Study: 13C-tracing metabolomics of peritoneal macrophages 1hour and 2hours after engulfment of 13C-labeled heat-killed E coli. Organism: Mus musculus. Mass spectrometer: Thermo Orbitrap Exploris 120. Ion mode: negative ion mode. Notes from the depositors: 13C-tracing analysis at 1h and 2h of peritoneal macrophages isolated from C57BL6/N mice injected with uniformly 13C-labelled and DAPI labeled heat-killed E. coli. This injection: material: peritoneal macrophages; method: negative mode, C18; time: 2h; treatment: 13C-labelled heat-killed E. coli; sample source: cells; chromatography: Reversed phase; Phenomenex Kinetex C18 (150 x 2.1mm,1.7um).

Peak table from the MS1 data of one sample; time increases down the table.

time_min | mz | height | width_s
1.81 | 279.127 | 1.2e5 | 4
1.81 | 259.155 | 1.1e5 | 4
1.81 | 329.161 | 9.1e4 | 6
1.81 | 167.834 | 7.8e4 | 9
1.81 | 409.988 | 7.7e4 | 3
1.81 | 291.145 | 6.3e4 | 4
1.82 | 229.145 | 5.2e5 | 2
1.82 | 302.073 | 4.8e5 | 6
1.82 | 257.103 | 4.0e5 | 4
1.82 | 359.974 | 1.0e5 | 5
1.82 | 482.254 | 9.3e4 | 4
1.82 | 261.098 | 6.8e4 | 2
1.82 | 267.073 | 4.7e5 | 5
1.82 | 431.229 | 4.6e5 | 2
1.82 | 165.837 | 2.3e5 | 8
1.82 | 115.076 | 2.1e5 | 6
1.82 | 321.081 | 1.5e5 | 5
1.82 | 333.156 | 1.0e5 | 6
1.82 | 195.103 | 8.1e4 | 5
1.82 | 342.999 | 6.5e4 | 5
1.83 | 121.030 | 3.8e5 | 6
1.83 | 377.022 | 3.2e5 | 4
1.83 | 118.927 | 2.9e5 | 1
1.83 | 362.970 | 2.8e5 | 2
1.83 | 279.048 | 2.2e5 | 6
1.83 | 305.161 | 1.8e5 | 2
1.83 | 249.153 | 1.8e5 | 2
1.83 | 334.168 | 1.7e5 | 2
1.83 | 281.088 | 1.6e5 | 5
1.83 | 297.065 | 1.6e5 | 6
1.83 | 341.002 | 1.4e5 | 6
1.83 | 569.201 | 1.4e5 | 2
1.83 | 225.113 | 1.1e5 | 4
1.83 | 303.991 | 8.0e4 | 8
1.83 | 521.119 | 7.0e4 | 6
1.83 | 672.353 | 7.0e4 | 1
1.83 | 669.343 | 7.0e4 | 1
1.83 | 408.990 | 6.6e4 | 6
1.83 | 318.980 | 3.7e5 | 1
1.83 | 278.051 | 3.0e5 | 5
